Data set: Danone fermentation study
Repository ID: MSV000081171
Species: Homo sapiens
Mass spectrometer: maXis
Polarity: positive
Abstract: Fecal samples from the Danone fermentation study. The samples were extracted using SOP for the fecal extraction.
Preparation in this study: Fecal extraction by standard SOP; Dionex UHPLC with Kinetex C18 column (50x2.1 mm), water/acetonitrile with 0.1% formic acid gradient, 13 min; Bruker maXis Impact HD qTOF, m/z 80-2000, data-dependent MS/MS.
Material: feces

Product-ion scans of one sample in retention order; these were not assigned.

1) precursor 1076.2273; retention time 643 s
[87.043, 47];[200.123, 26];[538.346, 21];[649.417, 21];[650.410, 24]
[683.932, 23];[803.232, 29];[864.515, 23];[940.633, 32];[1052.708, 52]
[1053.219, 77];[1053.748, 24];[1072.715, 25];[1073.246, 159];[1073.756, 145]
[1074.246, 74];[1074.673, 44];[1076.234, 1000]

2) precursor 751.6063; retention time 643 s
[287.193, 17];[309.277, 34];[310.284, 21];[466.342, 17];[471.314, 22]
[681.577, 23];[725.146, 58];[726.152, 19];[747.484, 26];[748.505, 53]
[748.848, 22];[749.180, 22];[749.454, 25];[749.517, 48];[749.571, 53]
[749.661, 20];[749.841, 20];[751.608, 1000]

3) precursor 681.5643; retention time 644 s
[282.279, 13];[337.105, 208];[338.106, 36];[365.136, 416];[366.140, 111]
[367.139, 13];[613.334, 12];[632.406, 11];[663.459, 17];[664.448, 12]
[677.397, 12];[677.578, 14];[678.414, 46];[678.560, 14];[679.419, 29]
[679.458, 25];[679.547, 28];[681.566, 1000]

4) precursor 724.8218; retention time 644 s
[81.031, 132];[87.044, 373];[283.264, 96];[284.266, 73];[287.186, 77]
[371.245, 88];[437.295, 85];[441.305, 80];[685.434, 383];[686.439, 118]
[706.152, 67];[706.827, 77];[721.516, 78];[721.566, 142];[721.636, 82]
[722.574, 104];[723.165, 178];[724.819, 1000]

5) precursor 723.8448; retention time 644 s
[87.045, 514];[99.078, 245];[117.091, 418];[175.134, 196];[186.130, 198]
[283.265, 943];[284.267, 516];[306.210, 212];[325.217, 226];[437.306, 380]
[441.292, 198];[685.436, 1000];[686.442, 269];[720.635, 622];[721.490, 323]
[721.589, 353];[721.646, 217];[723.838, 603]

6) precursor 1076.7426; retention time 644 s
[81.030, 28];[87.043, 69];[99.079, 41];[117.088, 35];[203.128, 35]
[261.161, 35];[287.204, 29];[371.239, 49];[796.568, 30];[844.121, 29]
[1053.236, 62];[1073.244, 139];[1073.305, 53];[1073.759, 187];[1074.262, 117]
[1074.756, 121];[1074.852, 50];[1076.730, 1000]

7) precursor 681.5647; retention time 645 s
[164.923, 14];[284.266, 18];[327.084, 16];[337.104, 170];[338.109, 47]
[365.135, 397];[366.141, 82];[367.148, 14];[439.198, 15];[495.251, 13]
[663.458, 20];[677.394, 13];[678.422, 50];[679.405, 25];[679.447, 15]
[679.536, 19];[679.565, 20];[681.564, 1000]

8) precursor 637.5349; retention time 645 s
[101.070, 49];[117.090, 28];[135.117, 40];[138.094, 30];[155.087, 31]
[283.264, 85];[311.282, 27];[316.208, 35];[325.182, 27];[327.202, 29]
[327.224, 28];[337.112, 42];[357.286, 31];[365.132, 32];[635.372, 42]
[635.427, 37];[635.530, 89];[637.542, 1000]

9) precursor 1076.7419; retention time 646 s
[87.045, 123];[203.130, 53];[207.136, 31];[229.139, 49];[765.489, 34]
[854.597, 38];[970.689, 31];[1048.217, 27];[1052.706, 32];[1053.219, 54]
[1053.726, 34];[1072.281, 34];[1073.252, 194];[1073.746, 101];[1074.122, 26]
[1074.265, 172];[1074.777, 135];[1076.743, 1000]

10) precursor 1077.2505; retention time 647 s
[87.023, 44];[87.044, 97];[175.135, 38];[203.124, 38];[331.210, 44]
[389.253, 53];[909.608, 44];[1037.680, 38];[1052.722, 60];[1053.244, 73]
[1053.739, 40];[1073.246, 158];[1073.762, 97];[1074.263, 201];[1074.778, 185]
[1075.274, 101];[1075.732, 934];[1077.247, 1000]

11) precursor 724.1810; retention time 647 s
[81.031, 310];[87.044, 493];[117.092, 564];[175.134, 274];[203.127, 283]
[233.173, 281];[283.262, 582];[305.862, 249];[363.912, 276];[447.290, 407]
[679.460, 251];[685.440, 553];[686.447, 306];[720.634, 445];[721.569, 258]
[721.637, 285];[722.514, 378];[724.175, 1000]

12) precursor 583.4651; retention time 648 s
[81.014, 43];[99.084, 31];[124.050, 28];[142.937, 64];[160.953, 29]
[164.923, 112];[179.069, 31];[198.162, 29];[244.165, 34];[275.163, 41]
[316.975, 32];[514.312, 30];[541.048, 46];[580.505, 103];[581.288, 88]
[581.394, 35];[581.502, 65];[583.468, 1000]

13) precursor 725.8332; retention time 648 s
[87.043, 40];[99.083, 23];[117.090, 37];[175.132, 22];[247.832, 33]
[438.290, 25];[447.293, 27];[525.353, 23];[563.379, 23];[621.431, 22]
[679.467, 28];[685.431, 45];[686.437, 30];[723.175, 31];[723.497, 53]
[723.842, 77];[724.187, 71];[725.834, 1000]

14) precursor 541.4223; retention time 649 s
[95.087, 113];[133.083, 57];[142.936, 100];[147.040, 424];[148.045, 63]
[233.234, 76];[267.116, 54];[281.306, 91];[283.277, 180];[308.978, 57]
[311.296, 57];[406.970, 67];[431.429, 67];[475.453, 183];[476.453, 54]
[538.538, 117];[539.334, 80];[541.416, 1000]

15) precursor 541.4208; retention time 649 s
[142.936, 72];[147.038, 305];[148.040, 33];[158.964, 41];[161.060, 43]
[281.294, 50];[282.288, 35];[283.284, 57];[300.322, 43];[344.262, 41]
[439.347, 50];[440.357, 38];[504.992, 40];[510.368, 52];[538.548, 72]
[538.838, 36];[539.448, 67];[541.422, 1000]

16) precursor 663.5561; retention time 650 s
[81.029, 40];[81.071, 28];[268.116, 26];[325.205, 33];[337.074, 32]
[647.668, 31];[659.488, 28];[660.464, 27];[660.524, 50];[660.573, 27]
[661.102, 27];[661.450, 82];[661.546, 62];[661.758, 38];[661.782, 40]
[661.905, 28];[661.989, 32];[663.556, 1000]

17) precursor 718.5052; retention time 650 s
[81.032, 472];[99.078, 315];[115.076, 281];[117.090, 1000];[157.121, 323]
[186.125, 376];[215.147, 264];[233.173, 522];[283.263, 607];[380.247, 264]
[389.252, 354];[409.269, 253];[438.297, 261];[447.295, 478];[467.304, 239]
[496.332, 368];[563.387, 270];[716.566, 253]

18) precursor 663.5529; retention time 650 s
[87.044, 23];[97.062, 22];[132.982, 28];[157.117, 49];[175.137, 23]
[180.971, 22];[273.186, 22];[322.213, 25];[351.214, 35];[365.135, 56]
[435.286, 21];[442.357, 20];[642.450, 28];[660.515, 28];[661.446, 56]
[661.534, 57];[661.800, 51];[663.553, 1000]

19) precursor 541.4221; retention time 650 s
[142.939, 218];[147.038, 294];[177.009, 61];[226.950, 44];[277.192, 54]
[278.704, 48];[282.280, 94];[285.301, 44];[299.307, 43];[300.314, 48]
[512.481, 52];[538.256, 65];[538.544, 102];[538.791, 46];[538.853, 94]
[539.303, 109];[539.861, 59];[541.424, 1000]

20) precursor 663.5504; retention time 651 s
[250.246, 21];[269.027, 26];[307.165, 20];[311.289, 22];[319.190, 58]
[343.176, 21];[365.136, 46];[485.225, 21];[524.357, 24];[532.317, 20]
[582.517, 20];[660.526, 35];[661.454, 165];[661.530, 78];[661.739, 31]
[661.786, 65];[661.938, 32];[663.555, 1000]

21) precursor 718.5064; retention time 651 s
[101.096, 573];[117.092, 433];[157.121, 391];[215.146, 433];[244.171, 332]
[267.178, 544];[273.195, 378];[283.262, 1000];[305.869, 371];[389.259, 417]
[438.291, 573];[447.292, 567];[467.307, 518];[496.324, 335];[505.338, 407]
[554.375, 651];[563.372, 391];[679.464, 729]

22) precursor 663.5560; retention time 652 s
[81.031, 32];[87.044, 23];[203.126, 20];[214.160, 20];[233.175, 44]
[310.319, 39];[319.185, 27];[337.094, 30];[365.146, 27];[380.767, 22]
[520.982, 21];[633.244, 25];[660.466, 19];[661.457, 107];[661.510, 54]
[661.631, 32];[661.794, 52];[663.555, 1000]

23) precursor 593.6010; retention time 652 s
[81.031, 33];[133.071, 32];[144.942, 31];[282.292, 52];[295.207, 38]
[309.330, 182];[310.310, 1000];[311.314, 160];[312.316, 43];[327.338, 101]
[337.106, 72];[338.339, 41];[494.963, 41];[513.307, 73];[590.737, 58]
[591.406, 64];[591.485, 47];[593.602, 657]

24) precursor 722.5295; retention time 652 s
[87.045, 987];[99.080, 619];[117.091, 746];[233.177, 651];[247.828, 599]
[267.179, 723];[283.261, 906];[363.917, 720];[389.245, 684];[447.287, 1000]
[467.816, 583];[496.334, 655];[505.333, 775];[554.371, 645];[563.375, 544]
[621.420, 547];[679.467, 879];[720.626, 844]

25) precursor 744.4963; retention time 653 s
[87.045, 144];[99.081, 130];[117.091, 121];[309.281, 839];[541.419, 151]
[676.583, 253];[677.611, 125];[725.491, 601];[725.833, 397];[726.157, 206]
[726.503, 238];[741.553, 172];[741.589, 234];[741.987, 149];[742.502, 312]
[742.571, 121];[742.836, 234];[744.500, 1000]

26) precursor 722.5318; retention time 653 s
[81.031, 506];[87.043, 425];[117.091, 425];[186.123, 545];[283.262, 533]
[305.871, 809];[363.917, 467];[389.255, 722];[409.263, 667];[438.288, 719]
[438.787, 691];[447.290, 1000];[467.309, 515];[505.330, 743];[563.380, 754]
[679.455, 931];[685.435, 740];[720.633, 497]

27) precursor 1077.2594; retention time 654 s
[99.079, 19];[117.087, 29];[157.126, 22];[186.120, 25];[233.173, 17]
[313.198, 23];[563.370, 22];[621.420, 20];[680.465, 20];[795.525, 24]
[911.632, 21];[1073.751, 21];[1074.276, 66];[1074.700, 20];[1074.777, 111]
[1075.282, 70];[1075.720, 59];[1077.251, 1000]

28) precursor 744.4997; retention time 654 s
[81.028, 103];[87.044, 171];[229.143, 86];[309.276, 378];[310.289, 81]
[327.223, 96];[676.580, 114];[677.593, 103];[722.969, 88];[725.503, 257]
[725.835, 497];[726.181, 220];[740.555, 83];[741.550, 91];[741.592, 166]
[742.499, 303];[742.847, 296];[744.498, 1000]

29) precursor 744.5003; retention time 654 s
[87.043, 112];[101.070, 86];[200.125, 114];[258.165, 63];[276.844, 62]
[309.280, 148];[725.499, 281];[725.835, 487];[726.162, 126];[726.491, 100]
[726.838, 69];[741.557, 79];[741.602, 57];[741.844, 74];[741.993, 76]
[742.503, 214];[742.848, 168];[744.495, 1000]

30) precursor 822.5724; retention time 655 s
[99.081, 41];[101.095, 52];[117.089, 44];[422.298, 47];[496.802, 34]
[526.255, 34];[563.380, 55];[683.511, 42];[795.550, 48];[819.598, 77]
[819.645, 95];[819.899, 120];[820.239, 55];[820.568, 132];[820.645, 41]
[820.919, 81];[821.054, 75];[822.569, 1000]

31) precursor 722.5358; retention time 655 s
[87.043, 528];[99.080, 618];[117.090, 1000];[175.133, 676];[215.144, 518]
[380.248, 792];[389.262, 547];[409.267, 521];[409.770, 538];[438.289, 809]
[447.291, 579];[496.330, 985];[505.337, 828];[525.348, 508];[554.872, 487]
[563.372, 656];[679.463, 859];[685.438, 552]

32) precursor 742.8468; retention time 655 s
[87.045, 331];[117.091, 426];[200.122, 507];[309.278, 743];[327.227, 365]
[342.937, 379];[425.206, 338];[455.312, 514];[603.560, 311];[709.818, 311]
[725.495, 662];[726.171, 635];[739.534, 352];[739.593, 797];[740.173, 311]
[740.605, 595];[741.189, 818];[742.839, 1000]

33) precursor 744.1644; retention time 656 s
[99.080, 41];[203.127, 55];[255.152, 52];[302.841, 43];[309.285, 114]
[452.291, 49];[691.686, 40];[703.526, 157];[725.514, 302];[725.825, 319]
[726.180, 90];[729.431, 43];[741.198, 41];[741.500, 62];[741.549, 66]
[742.514, 398];[742.632, 43];[744.161, 1000]

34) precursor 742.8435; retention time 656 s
[81.032, 284];[87.045, 702];[101.070, 319];[203.127, 234];[309.281, 458]
[337.109, 220];[425.214, 199];[703.540, 206];[725.507, 578];[725.830, 319]
[726.166, 199];[739.486, 273];[739.600, 454];[740.473, 351];[740.525, 390]
[740.603, 280];[741.204, 202];[742.840, 1000]

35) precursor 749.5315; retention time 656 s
[309.278, 131];[419.246, 74];[420.262, 65];[703.526, 1000];[704.528, 383]
[705.528, 151];[725.496, 465];[725.835, 630];[726.169, 500];[726.456, 51]
[726.507, 126];[726.832, 129];[745.859, 81];[746.648, 64];[747.494, 145]
[747.555, 66];[747.605, 55];[747.659, 90]

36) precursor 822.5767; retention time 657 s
[364.251, 58];[447.277, 42];[505.340, 42];[554.388, 53];[554.870, 57]
[683.502, 40];[726.152, 39];[815.579, 44];[819.483, 40];[819.613, 63]
[819.661, 47];[819.907, 39];[820.246, 93];[820.461, 45];[820.590, 193]
[820.917, 170];[821.053, 77];[822.568, 1000]

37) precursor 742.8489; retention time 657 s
[87.043, 369];[175.130, 132];[200.125, 204];[203.128, 146];[229.134, 141]
[233.179, 163];[258.166, 300];[309.275, 146];[725.508, 388];[725.835, 235]
[729.159, 161];[739.500, 230];[739.572, 187];[739.606, 312];[740.511, 187]
[740.601, 257];[740.861, 216];[742.854, 1000]

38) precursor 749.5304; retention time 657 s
[329.244, 76];[419.251, 46];[683.502, 41];[703.525, 1000];[704.528, 448]
[705.533, 156];[725.498, 301];[725.772, 51];[725.835, 355];[726.167, 214]
[726.508, 93];[726.846, 54];[745.520, 61];[745.837, 44];[746.504, 57]
[746.640, 40];[747.485, 63];[747.779, 44]

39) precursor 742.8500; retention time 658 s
[80.948, 228];[81.031, 265];[87.044, 393];[200.117, 279];[203.129, 305]
[401.227, 195];[725.503, 232];[725.850, 225];[726.177, 198];[726.513, 201]
[739.477, 279];[739.606, 574];[740.478, 201];[740.521, 252];[740.571, 258]
[740.854, 275];[741.192, 252];[742.850, 1000]

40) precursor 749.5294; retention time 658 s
[329.246, 59];[419.254, 38];[683.504, 36];[703.525, 1000];[704.529, 381]
[705.534, 132];[706.523, 39];[725.505, 258];[725.833, 350];[726.167, 211]
[726.500, 83];[726.862, 40];[727.181, 35];[745.504, 58];[745.834, 36]
[747.491, 85];[747.549, 40];[747.600, 46]

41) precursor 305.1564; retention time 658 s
[80.948, 30];[91.053, 57];[113.056, 33];[135.000, 20];[156.987, 19]
[202.014, 24];[240.883, 19];[270.961, 27];[303.141, 37];[305.156, 1000]

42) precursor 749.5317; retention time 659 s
[329.242, 110];[419.258, 134];[437.266, 40];[681.526, 41];[703.525, 1000]
[704.529, 470];[705.536, 105];[706.549, 37];[725.497, 189];[725.835, 281]
[726.170, 180];[726.501, 78];[745.495, 45];[745.833, 63];[746.567, 35]
[747.477, 62];[747.588, 33];[749.525, 43]

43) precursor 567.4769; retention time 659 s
[158.948, 65];[185.983, 61];[227.143, 301];[265.261, 122];[282.278, 170]
[299.305, 98];[310.318, 190];[327.339, 98];[393.397, 72];[401.082, 74]
[445.181, 63];[527.282, 68];[564.489, 68];[564.614, 144];[565.327, 83]
[565.475, 83];[565.568, 220];[567.474, 1000]

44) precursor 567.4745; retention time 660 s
[165.023, 68];[227.115, 65];[227.143, 112];[265.265, 46];[282.279, 80]
[284.298, 59];[310.317, 53];[362.901, 83];[362.930, 102];[363.329, 71]
[429.332, 49];[509.272, 56];[526.986, 53];[529.495, 55];[550.552, 77]
[564.115, 71];[565.565, 129];[567.477, 1000]

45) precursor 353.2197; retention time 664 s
[124.087, 228];[148.064, 57];[148.087, 143];[149.089, 59];[186.905, 40]
[188.914, 40];[206.993, 50];[213.111, 46];[230.140, 1000];[231.150, 106]
[232.146, 38];[242.873, 44];[291.806, 43];[301.359, 66];[319.356, 42]
[326.855, 48];[351.302, 42];[353.215, 126]

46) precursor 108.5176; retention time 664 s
[79.001, 564];[87.002, 582];[89.059, 473];[96.009, 400];[97.010, 673]
[98.014, 618];[104.029, 781];[106.013, 1000]

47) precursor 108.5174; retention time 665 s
[86.005, 105];[86.054, 114];[87.004, 1000];[90.948, 54];[95.010, 234]
[96.010, 496];[98.014, 348];[99.945, 80];[104.016, 77];[104.039, 68]
[105.013, 91];[106.015, 160]

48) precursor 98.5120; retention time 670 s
[77.999, 85];[80.968, 39];[82.993, 37];[83.953, 24];[86.008, 55]
[87.005, 1000];[88.006, 70];[89.001, 27];[90.947, 61];[96.010, 766]
[97.008, 161]

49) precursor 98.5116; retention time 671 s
[77.999, 103];[79.987, 36];[80.973, 36];[85.951, 21];[86.008, 71]
[87.004, 1000];[88.000, 70];[88.950, 52];[89.965, 28];[90.947, 69]
[95.010, 65];[96.009, 843];[96.076, 30];[97.009, 384]

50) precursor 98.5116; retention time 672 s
[77.893, 39];[86.006, 93];[87.005, 776];[87.049, 30];[88.005, 139]
[90.946, 41];[95.008, 30];[95.960, 21];[96.009, 1000];[97.011, 143]

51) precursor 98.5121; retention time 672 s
[77.999, 48];[80.973, 39];[86.005, 80];[87.004, 1000];[88.003, 95]
[90.948, 197];[94.979, 55];[96.010, 747];[96.069, 30];[97.011, 102]

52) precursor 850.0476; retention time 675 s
[99.040, 35];[105.033, 43];[245.935, 55];[246.920, 66];[248.911, 40]
[319.933, 113];[431.933, 56];[436.939, 35];[452.937, 39];[563.966, 94]
[582.607, 40];[630.560, 40];[655.976, 88];[675.976, 133];[796.231, 35]
[808.003, 1000];[808.998, 122];[850.056, 315]

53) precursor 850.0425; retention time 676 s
[185.949, 38];[246.923, 51];[249.898, 32];[512.320, 35];[543.818, 32]
[543.967, 41];[635.981, 48];[655.971, 63];[675.979, 103];[695.976, 33]
[779.674, 39];[806.549, 35];[807.852, 42];[807.999, 1000];[808.989, 201]
[810.044, 39];[818.226, 33];[850.043, 316]

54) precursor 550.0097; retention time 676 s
[95.009, 29];[115.959, 137];[133.968, 220];[135.971, 40];[151.980, 77]
[337.090, 36];[341.930, 33];[462.502, 31];[473.793, 31];[515.272, 34]
[526.003, 48];[526.991, 1000];[527.489, 182];[527.993, 79];[528.990, 36]
[537.001, 138];[538.508, 82];[545.954, 33]

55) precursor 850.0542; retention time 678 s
[245.942, 28];[393.258, 28];[431.947, 30];[451.953, 33];[563.971, 68]
[611.540, 25];[675.974, 74];[676.973, 27];[679.525, 24];[693.968, 34]
[706.751, 25];[772.633, 30];[781.115, 35];[807.800, 34];[807.996, 1000]
[809.006, 174];[810.007, 32];[850.047, 401]

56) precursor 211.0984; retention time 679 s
[100.971, 49];[105.034, 508];[125.986, 60];[149.061, 1000];[150.063, 55]
[155.935, 38];[164.985, 45];[170.917, 100];[175.094, 42];[175.958, 41]
[179.982, 36];[186.932, 39];[188.924, 151];[193.929, 218];[197.006, 56]
[203.937, 38];[205.917, 44];[207.948, 47]

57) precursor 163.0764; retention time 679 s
[88.952, 43];[95.047, 43];[105.035, 338];[117.958, 88];[132.952, 50]
[135.967, 40];[139.981, 251];[159.970, 50];[163.075, 1000]

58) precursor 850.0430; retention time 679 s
[182.966, 26];[245.936, 54];[319.934, 45];[328.965, 38];[359.952, 31]
[451.940, 40];[471.952, 27];[543.951, 71];[583.972, 33];[655.965, 54]
[675.980, 118];[807.853, 27];[807.901, 49];[808.004, 1000];[808.949, 41]
[809.008, 117];[810.010, 66];[850.051, 494]

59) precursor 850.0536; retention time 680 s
[232.922, 57];[236.958, 38];[247.923, 38];[339.962, 34];[471.954, 57]
[523.959, 39];[563.974, 43];[564.969, 39];[620.383, 33];[675.975, 66]
[695.991, 76];[760.169, 45];[790.293, 33];[806.560, 47];[807.876, 63]
[808.001, 1000];[809.002, 363];[850.048, 502]

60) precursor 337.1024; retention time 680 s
[98.980, 25];[151.062, 18];[176.987, 19];[197.023, 20];[242.869, 19]
[268.892, 33];[286.905, 22];[294.844, 19];[312.838, 68];[313.879, 18]
[313.921, 22];[314.871, 24];[315.232, 20];[329.856, 31];[330.815, 54]
[330.846, 155];[332.941, 20];[337.103, 1000]

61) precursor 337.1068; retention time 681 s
[98.985, 72];[238.878, 10];[246.867, 12];[250.878, 33];[279.886, 17]
[285.898, 16];[288.903, 15];[302.375, 11];[311.043, 15];[312.838, 54]
[313.002, 12];[314.879, 18];[314.968, 11];[322.876, 14];[330.844, 123]
[331.856, 12];[334.407, 12];[337.105, 1000]

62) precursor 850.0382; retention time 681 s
[227.930, 50];[236.962, 53];[245.935, 54];[248.918, 58];[337.940, 47]
[411.938, 35];[431.947, 42];[543.968, 67];[563.972, 41];[655.972, 42]
[675.979, 173];[676.987, 43];[693.987, 45];[697.104, 42];[807.893, 51]
[807.998, 1000];[809.004, 272];[850.045, 242]

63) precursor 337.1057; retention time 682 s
[98.983, 76];[104.060, 14];[131.008, 11];[237.858, 16];[250.885, 27]
[270.170, 14];[285.889, 16];[290.898, 12];[296.868, 18];[306.870, 19]
[312.833, 23];[314.393, 12];[318.913, 13];[330.845, 163];[331.357, 18]
[332.849, 13];[332.884, 19];[337.104, 1000]

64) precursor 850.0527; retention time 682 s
[167.933, 34];[175.986, 32];[243.939, 36];[245.935, 39];[319.934, 50]
[337.109, 45];[391.928, 47];[451.958, 44];[523.961, 42];[563.962, 43]
[635.964, 44];[656.981, 50];[675.975, 87];[791.034, 37];[808.000, 1000]
[808.999, 188];[809.990, 51];[850.045, 229]

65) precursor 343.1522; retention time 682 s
[93.072, 21];[105.005, 21];[105.034, 260];[117.982, 39];[131.970, 32]
[134.844, 60];[143.124, 21];[163.075, 1000];[164.077, 128];[188.928, 43]
[223.060, 24];[278.855, 39];[283.872, 28];[287.873, 24];[312.799, 23]
[313.898, 25];[319.901, 38];[332.845, 43]

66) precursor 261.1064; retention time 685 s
[123.120, 130];[131.051, 88];[136.929, 65];[141.057, 101];[180.944, 68]
[184.134, 85];[186.058, 72];[190.963, 85];[193.913, 65];[211.940, 65]
[219.056, 81];[221.942, 104];[230.906, 104];[235.018, 114];[237.058, 68]
[237.947, 88];[251.937, 81];[261.109, 1000]

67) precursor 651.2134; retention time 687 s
[173.066, 95];[313.085, 83];[337.001, 106];[337.106, 1000];[338.104, 236]
[368.758, 65];[382.295, 60];[384.763, 68];[411.944, 93];[431.791, 63]
[436.931, 73];[439.711, 58];[451.979, 103];[464.670, 78];[483.205, 60]
[495.150, 83];[573.816, 60];[593.851, 85]

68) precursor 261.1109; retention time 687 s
[93.069, 72];[111.890, 57];[152.983, 66];[158.976, 66];[159.962, 69]
[160.930, 51];[172.949, 72];[195.963, 66];[199.064, 66];[202.905, 69]
[206.042, 105];[217.089, 69];[229.982, 63];[238.851, 51];[240.878, 114]
[240.934, 78];[249.041, 108];[261.109, 1000]

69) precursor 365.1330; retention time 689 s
[95.084, 27];[100.988, 35];[106.037, 36];[219.014, 26];[247.032, 25]
[267.879, 24];[270.993, 23];[283.026, 28];[300.881, 24];[309.858, 23]
[310.354, 29];[322.319, 40];[322.847, 29];[331.371, 23];[337.410, 31]
[341.943, 34];[358.786, 28];[365.134, 1000]

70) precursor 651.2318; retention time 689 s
[105.034, 44];[212.177, 44];[224.981, 42];[251.021, 39];[337.008, 50]
[337.072, 131];[337.108, 1000];[338.102, 170];[338.687, 47];[340.123, 37]
[422.849, 36];[442.774, 36];[513.469, 50];[525.503, 36];[545.350, 42]
[585.467, 37];[587.392, 39];[632.681, 42]

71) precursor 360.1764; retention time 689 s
[105.033, 127];[139.000, 39];[144.103, 34];[149.057, 35];[163.076, 1000]
[164.076, 60];[216.900, 34];[262.893, 26];[300.874, 31];[313.906, 30]
[314.875, 167];[324.844, 30];[332.843, 38];[332.882, 33];[338.851, 53]
[343.161, 30];[349.362, 28];[354.347, 27]

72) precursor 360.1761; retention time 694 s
[91.054, 25];[105.034, 172];[135.046, 30];[163.074, 1000];[164.078, 124]
[182.969, 32];[205.912, 31];[210.914, 27];[249.877, 28];[267.085, 31]
[268.304, 27];[281.849, 26];[295.881, 29];[309.882, 28];[314.861, 51]
[320.895, 32];[337.894, 47];[343.159, 42]

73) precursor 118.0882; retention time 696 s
[94.150, 86];[118.086, 1000]

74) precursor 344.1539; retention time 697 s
[79.051, 24];[105.033, 157];[144.005, 30];[163.074, 1000];[164.078, 105]
[281.193, 20];[283.027, 22];[285.836, 24];[295.976, 33];[300.887, 26]
[315.363, 22];[321.363, 27];[325.838, 31];[326.898, 27];[330.865, 22]
[340.896, 23]
